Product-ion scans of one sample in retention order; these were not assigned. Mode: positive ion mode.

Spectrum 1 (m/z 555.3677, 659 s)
|m/z|RelativeIntensity|
|---:|---:|
|102.056|10|
|155.104|11|
|173.130|10|
|181.087|15|
|182.060|17|
|195.107|9|
|197.078|89|
|198.084|15|
|211.079|10|
|237.109|17|
|251.130|15|
|277.212|15|
|279.232|15|
|477.278|15|
|537.344|15|
|539.484|10|
|553.384|21|
|555.371|100|

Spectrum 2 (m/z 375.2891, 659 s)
|m/z|RelativeIntensity|
|---:|---:|
|109.102|39|
|179.076|34|
|181.120|52|
|183.209|41|
|183.901|25|
|198.996|66|
|213.166|75|
|231.055|36|
|290.202|55|
|322.095|29|
|331.275|36|
|332.702|50|
|337.157|29|
|355.259|100|
|356.306|68|
|358.291|38|
|373.115|54|
|373.271|89|

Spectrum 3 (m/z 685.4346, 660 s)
|m/z|RelativeIntensity|
|---:|---:|
|132.101|5|
|137.054|5|
|145.102|8|
|149.077|5|
|157.102|7|
|184.072|10|
|247.169|6|
|279.234|9|
|355.262|10|
|608.486|5|
|665.454|6|
|669.815|5|
|682.465|13|
|682.552|7|
|682.620|7|
|683.481|25|
|683.547|17|
|685.436|100|

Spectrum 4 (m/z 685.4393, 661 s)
|m/z|RelativeIntensity|
|---:|---:|
|108.049|4|
|133.083|3|
|133.104|6|
|149.131|3|
|335.307|4|
|339.284|4|
|429.369|4|
|459.726|4|
|486.853|4|
|557.446|5|
|569.009|3|
|645.217|4|
|665.477|5|
|666.453|5|
|682.537|4|
|683.498|18|
|683.566|4|
|685.439|100|

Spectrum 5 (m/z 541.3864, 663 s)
|m/z|RelativeIntensity|
|---:|---:|
|121.100|2|
|191.108|3|
|234.120|2|
|247.123|1|
|262.155|4|
|263.158|1|
|282.279|2|
|290.191|2|
|300.290|3|
|475.379|2|
|503.409|3|
|504.408|2|
|521.403|2|
|523.382|5|
|525.384|2|
|538.340|2|
|539.370|22|
|541.385|100|

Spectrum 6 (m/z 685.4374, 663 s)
|m/z|RelativeIntensity|
|---:|---:|
|123.116|4|
|147.113|3|
|157.121|3|
|184.079|4|
|339.305|3|
|355.261|6|
|417.372|4|
|440.207|4|
|461.266|4|
|543.392|4|
|617.324|4|
|665.464|3|
|682.519|4|
|682.620|4|
|683.416|4|
|683.476|10|
|683.551|6|
|685.435|100|

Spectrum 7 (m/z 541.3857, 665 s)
|m/z|RelativeIntensity|
|---:|---:|
|133.079|2|
|161.133|2|
|192.184|2|
|245.190|2|
|247.163|2|
|262.148|3|
|282.283|4|
|300.286|4|
|474.371|2|
|503.407|2|
|505.432|2|
|523.379|2|
|524.381|2|
|538.382|3|
|538.424|3|
|539.305|2|
|539.373|19|
|541.384|100|

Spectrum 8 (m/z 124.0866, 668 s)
|m/z|RelativeIntensity|
|---:|---:|
|115.969|4|
|124.087|100|

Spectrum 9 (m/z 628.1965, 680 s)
|m/z|RelativeIntensity|
|---:|---:|
|207.030|7|
|223.062|38|
|224.064|8|
|225.040|16|
|267.000|14|
|281.050|13|
|285.009|22|
|297.083|13|
|299.062|27|
|300.063|7|
|355.068|47|
|356.069|13|
|357.067|8|
|359.030|8|
|371.098|100|
|372.098|17|
|373.094|14|
|445.121|13|

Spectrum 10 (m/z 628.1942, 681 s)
|m/z|RelativeIntensity|
|---:|---:|
|167.055|9|
|207.032|11|
|223.063|57|
|224.062|17|
|225.043|37|
|266.999|14|
|281.052|19|
|285.007|31|
|297.081|18|
|299.060|38|
|300.066|11|
|355.069|76|
|356.070|21|
|357.070|12|
|359.028|10|
|371.101|100|
|372.101|35|
|445.119|29|

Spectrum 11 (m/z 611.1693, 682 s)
|m/z|RelativeIntensity|
|---:|---:|
|121.102|22|
|134.934|19|
|223.064|56|
|225.044|30|
|285.007|28|
|287.013|18|
|299.057|18|
|355.071|58|
|356.071|26|
|357.071|27|
|359.033|18|
|371.099|100|
|445.126|29|
|608.481|30|
|609.336|31|
|609.378|18|
|609.406|20|
|609.494|21|

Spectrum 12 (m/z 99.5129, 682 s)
|m/z|RelativeIntensity|
|---:|---:|
|88.004|100|
|92.991|40|
|97.011|25|

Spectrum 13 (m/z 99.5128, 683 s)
|m/z|RelativeIntensity|
|---:|---:|
|79.003|47|
|88.003|75|
|97.014|56|
|99.513|100|

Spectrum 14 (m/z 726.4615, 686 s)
|m/z|RelativeIntensity|
|---:|---:|
|184.072|13|
|685.438|100|
|686.442|43|
|687.445|11|

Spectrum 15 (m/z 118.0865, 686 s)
|m/z|RelativeIntensity|
|---:|---:|
|76.936|8|
|118.087|100|

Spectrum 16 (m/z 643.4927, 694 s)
|m/z|RelativeIntensity|
|---:|---:|
|117.070|4|
|201.163|5|
|307.182|5|
|364.248|5|
|372.317|5|
|375.256|4|
|469.367|5|
|609.504|4|
|615.610|4|
|627.452|4|
|640.458|10|
|640.523|7|
|640.632|5|
|640.917|8|
|641.320|4|
|641.364|4|
|641.482|54|
|643.494|100|

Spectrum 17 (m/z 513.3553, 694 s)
|m/z|RelativeIntensity|
|---:|---:|
|138.063|6|
|142.032|2|
|149.130|2|
|175.099|3|
|194.074|2|
|229.067|3|
|233.115|3|
|248.171|2|
|260.148|2|
|290.185|5|
|291.186|2|
|351.153|2|
|373.667|2|
|406.487|2|
|495.390|2|
|510.400|2|
|511.336|2|
|513.355|100|

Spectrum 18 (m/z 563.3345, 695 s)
|m/z|RelativeIntensity|
|---:|---:|
|119.085|5|
|171.125|4|
|252.265|5|
|264.266|100|
|265.272|12|
|281.904|4|
|282.281|21|
|292.295|13|
|419.390|4|
|421.389|4|
|530.521|5|
|548.544|48|
|549.550|9|
|560.394|25|
|561.342|5|
|561.410|24|
|561.493|17|
|563.337|53|

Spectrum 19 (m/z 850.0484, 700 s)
|m/z|RelativeIntensity|
|---:|---:|
|184.069|6|
|563.969|4|
|675.976|4|
|808.005|100|
|809.006|14|
|810.018|4|
|850.047|28|

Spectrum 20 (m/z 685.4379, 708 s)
|m/z|RelativeIntensity|
|---:|---:|
|143.001|5|
|163.149|5|
|184.072|25|
|325.240|5|
|325.296|5|
|339.283|5|
|364.263|4|
|497.281|7|
|587.523|6|
|643.282|4|
|645.433|4|
|665.443|8|
|682.567|6|
|682.638|4|
|683.452|9|
|683.489|20|
|683.546|18|
|685.437|100|

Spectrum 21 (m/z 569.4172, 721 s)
|m/z|RelativeIntensity|
|---:|---:|
|99.080|2|
|115.079|2|
|191.099|5|
|203.143|4|
|243.179|2|
|253.204|3|
|259.323|3|
|288.168|2|
|290.185|3|
|298.278|2|
|318.215|5|
|328.076|2|
|543.878|2|
|555.444|3|
|566.468|3|
|567.276|3|
|567.400|48|
|569.418|100|

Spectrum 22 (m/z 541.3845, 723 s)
|m/z|RelativeIntensity|
|---:|---:|
|123.040|3|
|171.133|4|
|180.079|6|
|214.149|3|
|219.099|4|
|262.162|3|
|283.283|4|
|290.186|5|
|343.264|3|
|375.041|3|
|429.303|3|
|505.424|3|
|522.423|4|
|532.217|3|
|538.384|5|
|539.393|9|
|539.462|4|
|541.387|100|

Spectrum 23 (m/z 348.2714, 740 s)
|m/z|RelativeIntensity|
|---:|---:|
|105.046|10|
|106.065|100|
|163.111|4|
|189.002|5|
|193.888|5|
|204.106|7|
|207.071|4|
|234.081|5|
|236.102|7|
|253.049|4|
|298.315|5|
|324.740|5|
|327.212|11|
|337.713|4|

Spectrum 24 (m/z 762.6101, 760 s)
|m/z|RelativeIntensity|
|---:|---:|
|124.999|6|
|184.073|100|
|185.073|8|
|582.550|6|
|600.554|11|
|604.542|6|
|759.575|8|
|759.633|11|
|760.588|16|

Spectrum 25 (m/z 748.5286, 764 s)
|m/z|RelativeIntensity|
|---:|---:|
|107.085|5|
|184.073|100|
|203.180|8|
|290.285|7|
|361.273|59|
|362.277|9|
|388.263|29|
|392.301|7|
|484.280|7|
|604.543|7|
|605.548|23|
|606.555|7|
|607.519|17|
|608.515|8|
|744.583|8|
|745.552|29|
|746.562|32|
|748.533|68|

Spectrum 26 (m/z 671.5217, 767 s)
|m/z|RelativeIntensity|
|---:|---:|
|263.158|7|
|264.165|4|
|347.259|4|
|364.257|3|
|365.260|3|
|668.512|7|
|669.508|61|
|671.522|100|

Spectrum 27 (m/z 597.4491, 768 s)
|m/z|RelativeIntensity|
|---:|---:|
|111.122|2|
|123.079|2|
|149.130|2|
|189.126|3|
|191.104|3|
|219.134|7|
|290.180|4|
|302.304|3|
|307.257|3|
|318.216|5|
|337.237|2|
|357.061|2|
|559.479|3|
|594.505|14|
|595.380|4|
|595.437|20|
|595.499|13|
|597.449|100|

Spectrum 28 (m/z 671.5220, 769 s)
|m/z|RelativeIntensity|
|---:|---:|
|207.137|3|
|263.162|4|
|264.168|2|
|347.255|3|
|364.258|6|
|668.499|3|
|669.425|3|
|669.508|30|
|671.523|100|

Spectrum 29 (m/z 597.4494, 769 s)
|m/z|RelativeIntensity|
|---:|---:|
|170.152|2|
|179.007|2|
|191.106|3|
|219.134|2|
|247.133|6|
|281.242|2|
|290.182|4|
|311.260|2|
|318.217|4|
|346.244|3|
|531.478|2|
|559.489|3|
|560.487|3|
|580.549|3|
|594.516|5|
|595.432|12|
|595.504|31|
|597.451|100|

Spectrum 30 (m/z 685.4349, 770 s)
|m/z|RelativeIntensity|
|---:|---:|
|164.008|12|
|184.073|7|
|259.172|3|
|307.261|4|
|379.248|5|
|400.269|4|
|526.468|4|
|585.426|4|
|615.505|4|
|643.472|4|
|667.551|4|
|669.511|5|
|681.511|5|
|681.947|4|
|682.498|7|
|682.556|10|
|683.516|21|
|685.434|100|

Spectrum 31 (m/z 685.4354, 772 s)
|m/z|RelativeIntensity|
|---:|---:|
|120.962|6|
|168.151|6|
|295.231|5|
|303.229|5|
|335.292|9|
|337.185|5|
|413.235|10|
|523.481|11|
|545.451|9|
|660.152|7|
|668.444|7|
|669.501|13|
|670.514|11|
|682.495|24|
|682.532|18|
|683.512|42|
|683.583|14|
|685.433|100|

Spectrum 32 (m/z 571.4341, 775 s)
|m/z|RelativeIntensity|
|---:|---:|
|234.158|4|
|254.281|3|
|266.286|5|
|267.286|6|
|283.278|4|
|284.295|20|
|285.301|5|
|287.341|3|
|527.474|3|
|550.556|14|
|551.559|12|
|552.560|8|
|568.567|38|
|569.411|5|
|569.454|5|
|569.512|6|
|569.568|12|
|571.431|100|

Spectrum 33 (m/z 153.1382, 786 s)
|m/z|RelativeIntensity|
|---:|---:|
|96.082|4|
|111.066|7|
|125.106|6|
|136.111|6|
|153.140|100|

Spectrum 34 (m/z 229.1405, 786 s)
|m/z|RelativeIntensity|
|---:|---:|
|119.972|10|
|129.969|20|
|130.085|8|
|152.064|11|
|160.999|7|
|189.102|8|
|189.120|19|
|203.089|7|
|229.142|100|

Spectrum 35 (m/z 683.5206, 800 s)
|m/z|RelativeIntensity|
|---:|---:|
|138.039|3|
|138.073|4|
|159.114|3|
|178.959|3|
|240.197|3|
|265.150|4|
|378.299|3|
|527.258|3|
|527.478|3|
|583.442|3|
|651.514|4|
|676.339|3|
|680.478|12|
|680.523|12|
|680.604|3|
|681.385|3|
|681.508|14|
|683.519|100|

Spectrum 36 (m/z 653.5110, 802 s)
|m/z|RelativeIntensity|
|---:|---:|
|173.131|2|
|174.064|2|
|219.136|2|
|247.168|3|
|273.184|6|
|307.263|2|
|344.217|2|
|346.249|10|
|650.485|4|
|650.550|3|
|651.495|40|
|653.512|100|

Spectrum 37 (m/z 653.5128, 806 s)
|m/z|RelativeIntensity|
|---:|---:|
|189.125|4|
|258.956|3|
|344.229|9|
|346.247|21|
|650.530|3|
|651.498|68|
|653.515|100|

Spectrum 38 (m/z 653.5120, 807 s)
|m/z|RelativeIntensity|
|---:|---:|
|289.178|3|
|330.253|4|
|344.231|5|
|345.222|2|
|346.248|7|
|347.249|3|
|650.487|2|
|651.498|46|
|653.512|100|

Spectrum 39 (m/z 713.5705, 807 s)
|m/z|RelativeIntensity|
|---:|---:|
|83.010|4|
|101.067|3|
|108.083|3|
|164.003|3|
|184.073|7|
|228.945|3|
|313.125|3|
|331.262|6|
|375.267|3|
|496.322|3|
|575.503|14|
|576.510|4|
|709.533|3|
|710.462|3|
|710.528|9|
|710.571|10|
|711.541|18|
|713.566|100|

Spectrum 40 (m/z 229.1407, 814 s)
|m/z|RelativeIntensity|
|---:|---:|
|83.051|13|
|131.969|9|
|145.957|12|
|163.963|11|
|189.120|8|
|211.123|8|
|221.262|7|
|229.140|100|

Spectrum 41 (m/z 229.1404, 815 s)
|m/z|RelativeIntensity|
|---:|---:|
|145.955|12|
|148.066|5|
|186.975|8|
|187.986|8|
|217.230|4|
|229.140|100|

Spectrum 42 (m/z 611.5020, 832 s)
|m/z|RelativeIntensity|
|---:|---:|
|95.088|4|
|149.095|4|
|201.165|3|
|219.101|4|
|263.163|15|
|264.166|5|
|284.210|3|
|357.230|3|
|401.318|4|
|405.361|3|
|425.356|3|
|592.543|4|
|608.450|4|
|608.526|5|
|609.321|5|
|609.370|4|
|609.484|30|
|611.503|100|

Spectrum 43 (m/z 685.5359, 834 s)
|m/z|RelativeIntensity|
|---:|---:|
|101.073|4|
|214.048|2|
|223.133|3|
|273.186|2|
|290.284|2|
|346.215|2|
|348.953|2|
|353.146|2|
|375.291|2|
|408.365|3|
|524.511|2|
|615.464|2|
|648.639|2|
|669.953|2|
|682.545|11|
|683.463|2|
|683.528|11|
|685.537|100|

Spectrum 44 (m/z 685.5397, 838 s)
|m/z|RelativeIntensity|
|---:|---:|
|83.086|2|
|124.049|2|
|193.128|2|
|197.163|2|
|225.110|2|
|253.038|2|
|282.286|2|
|294.129|2|
|534.847|2|
|558.844|2|
|621.438|2|
|631.501|2|
|641.507|2|
|682.472|2|
|682.544|8|
|683.023|2|
|683.555|11|
|685.539|100|

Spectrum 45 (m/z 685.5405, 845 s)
|m/z|RelativeIntensity|
|---:|---:|
|133.098|2|
|155.114|2|
|190.173|3|
|207.210|2|
|223.060|2|
|399.768|3|
|444.846|3|
|447.387|3|
|483.346|2|
|485.419|2|
|501.341|2|
|545.421|3|
|588.473|2|
|681.546|6|
|682.544|15|
|683.503|5|
|683.549|11|
|685.536|100|

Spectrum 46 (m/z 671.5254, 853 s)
|m/z|RelativeIntensity|
|---:|---:|
|80.948|18|
|100.946|7|
|306.223|9|
|307.253|7|
|613.484|18|
|633.483|20|
|667.456|12|
|667.790|92|
|668.043|8|
|668.122|75|
|668.453|68|
|668.544|10|
|668.792|27|
|669.422|12|
|669.489|18|
|669.532|33|
|669.597|14|
|671.522|100|

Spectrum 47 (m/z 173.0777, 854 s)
|m/z|RelativeIntensity|
|---:|---:|
|130.065|8|
|133.932|10|
|173.079|100|

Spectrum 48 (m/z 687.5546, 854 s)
|m/z|RelativeIntensity|
|---:|---:|
|101.077|5|
|345.248|3|
|431.349|3|
|545.419|3|
|587.482|3|
|618.535|3|
|626.521|4|
|642.547|3|
|667.435|5|
|667.480|4|
|667.740|3|
|668.121|3|
|683.566|3|
|684.424|3|
|684.553|5|
|684.582|7|
|685.539|51|
|687.558|100|

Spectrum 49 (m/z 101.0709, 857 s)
|m/z|RelativeIntensity|
|---:|---:|
|100.077|20|
|101.071|100|

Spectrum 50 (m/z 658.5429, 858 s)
|m/z|RelativeIntensity|
|---:|---:|
|655.433|4|
|655.528|100|
|656.533|43|
|658.544|23|

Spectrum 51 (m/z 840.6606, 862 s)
|m/z|RelativeIntensity|
|---:|---:|
|87.050|4|
|123.120|3|
|184.072|4|
|185.081|2|
|195.108|2|
|202.092|2|
|248.244|2|
|300.294|2|
|318.297|3|
|359.249|2|
|564.406|2|
|646.619|5|
|657.487|2|
|664.622|9|
|682.646|8|
|723.508|4|
|838.626|8|
|840.652|100|

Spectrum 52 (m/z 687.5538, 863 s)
|m/z|RelativeIntensity|
|---:|---:|
|101.071|2|
|199.033|2|
|263.162|9|
|264.161|2|
|406.984|2|
|447.380|4|
|617.495|3|
|617.532|5|
|618.512|8|
|619.526|2|
|642.536|2|
|669.826|3|
|684.522|2|
|684.565|3|
|685.318|2|
|685.452|3|
|685.540|15|
|687.557|100|

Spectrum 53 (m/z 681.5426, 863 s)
|m/z|RelativeIntensity|
|---:|---:|
|122.020|11|
|125.132|13|
|167.084|11|
|174.056|10|
|221.161|10|
|239.237|17|
|263.170|14|
|346.243|14|
|537.492|11|
|574.397|11|
|617.512|26|
|665.570|10|
|678.413|23|
|678.603|13|
|679.475|18|
|679.527|62|
|679.604|18|
|681.547|100|

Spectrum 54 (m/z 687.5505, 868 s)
|m/z|RelativeIntensity|
|---:|---:|
|99.079|1|
|447.373|2|
|487.420|2|
|600.950|2|
|602.719|2|
|608.664|2|
|608.984|2|
|617.513|14|
|618.511|9|
|619.312|2|
|619.510|6|
|647.608|2|
|679.451|2|
|684.551|9|
|685.182|2|
|685.545|7|
|685.830|3|
|687.550|100|

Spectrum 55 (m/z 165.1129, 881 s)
|m/z|RelativeIntensity|
|---:|---:|
|107.061|11|
|115.967|6|
|118.969|16|
|119.975|8|
|121.088|6|
|121.976|9|
|124.088|31|
|129.973|7|
|136.970|8|
|143.967|9|
|145.955|9|
|148.087|20|
|165.111|100|

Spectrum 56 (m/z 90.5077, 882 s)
|m/z|RelativeIntensity|
|---:|---:|
|77.999|16|
|79.001|14|
|83.995|7|
|87.005|63|
|88.005|100|
|89.005|14|

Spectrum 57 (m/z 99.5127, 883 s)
|m/z|RelativeIntensity|
|---:|---:|
|78.001|7|
|79.001|5|
|80.002|4|
|87.005|70|
|88.005|54|
|89.004|9|
|96.009|26|
|97.010|100|
|98.007|22|

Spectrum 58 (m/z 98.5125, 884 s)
|m/z|RelativeIntensity|
|---:|---:|
|74.998|5|
|78.000|38|
|82.966|6|
|82.997|10|
|83.997|4|
|86.005|4|
|87.005|100|
|88.005|19|
|89.002|14|
|90.012|5|
|91.945|6|
|95.053|6|
|96.009|75|
|97.010|77|

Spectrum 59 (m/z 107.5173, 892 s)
|m/z|RelativeIntensity|
|---:|---:|
|77.002|23|
|78.001|25|
|86.007|100|
|86.957|24|
|87.004|22|
|89.004|27|
|89.964|17|
|93.020|100|
|95.012|13|
|95.032|30|
|96.011|18|
|97.953|18|
|98.018|61|
|98.996|20|

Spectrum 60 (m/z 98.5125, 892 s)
|m/z|RelativeIntensity|
|---:|---:|
|77.002|4|
|78.000|18|
|86.008|8|
|87.005|100|
|96.010|68|
|97.010|5|

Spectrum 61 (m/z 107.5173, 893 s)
|m/z|RelativeIntensity|
|---:|---:|
|77.004|58|
|78.000|12|
|84.016|44|
|86.007|100|
|87.006|40|
|88.007|10|
|88.953|13|
|89.985|5|
|93.020|15|
|97.008|8|
|98.946|9|

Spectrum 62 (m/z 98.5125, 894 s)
|m/z|RelativeIntensity|
|---:|---:|
|78.001|20|
|86.007|5|
|87.005|100|
|90.949|7|
|96.010|78|

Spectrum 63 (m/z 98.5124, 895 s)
|m/z|RelativeIntensity|
|---:|---:|
|77.999|7|
|86.008|7|
|87.005|100|
|90.947|5|
|96.010|56|

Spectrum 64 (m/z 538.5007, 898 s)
|m/z|RelativeIntensity|
|---:|---:|
|335.170|17|
|355.190|14|
|364.835|11|
|381.327|12|
|395.487|18|
|468.475|11|
|470.414|11|
|475.101|27|
|493.092|14|
|498.491|41|
|500.989|31|
|501.503|14|
|507.503|17|
|510.002|100|
|513.817|12|
|515.140|21|
|519.003|48|
|523.356|12|

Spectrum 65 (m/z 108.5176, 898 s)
|m/z|RelativeIntensity|
|---:|---:|
|78.000|19|
|86.006|11|
|87.005|100|
|90.948|7|
|95.012|5|
|96.010|39|
|99.948|30|

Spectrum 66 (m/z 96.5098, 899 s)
|m/z|RelativeIntensity|
|---:|---:|
|78.000|18|
|86.006|12|
|87.005|100|
|90.948|15|

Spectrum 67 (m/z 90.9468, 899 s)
|m/z|RelativeIntensity|
|---:|---:|
|78.000|16|
|87.005|100|
|90.948|14|

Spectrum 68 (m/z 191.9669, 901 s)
|m/z|RelativeIntensity|
|---:|---:|
|90.947|9|
|102.945|11|
|116.963|11|
|130.957|15|
|130.999|13|
|132.956|25|
|142.954|13|
|148.987|33|
|149.959|12|
|150.965|19|
|153.978|18|
|162.985|14|
|164.981|100|
|167.970|14|
|171.986|14|
|174.971|10|
|178.956|9|
|191.969|20|

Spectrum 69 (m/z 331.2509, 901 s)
|m/z|RelativeIntensity|
|---:|---:|
|180.882|16|
|188.870|14|
|189.869|15|
|190.868|28|
|198.893|15|
|200.865|17|
|218.863|14|
|240.904|15|
|246.857|54|
|247.855|16|
|254.880|18|
|264.867|74|
|281.906|25|
|282.877|100|
|283.879|14|
|284.876|15|
|308.892|20|
|309.903|18|

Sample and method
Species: Mus musculus
Instrument: maXis
Preparation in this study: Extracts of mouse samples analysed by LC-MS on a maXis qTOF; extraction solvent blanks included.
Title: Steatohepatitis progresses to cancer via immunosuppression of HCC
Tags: HCC, NAFLD, NASH
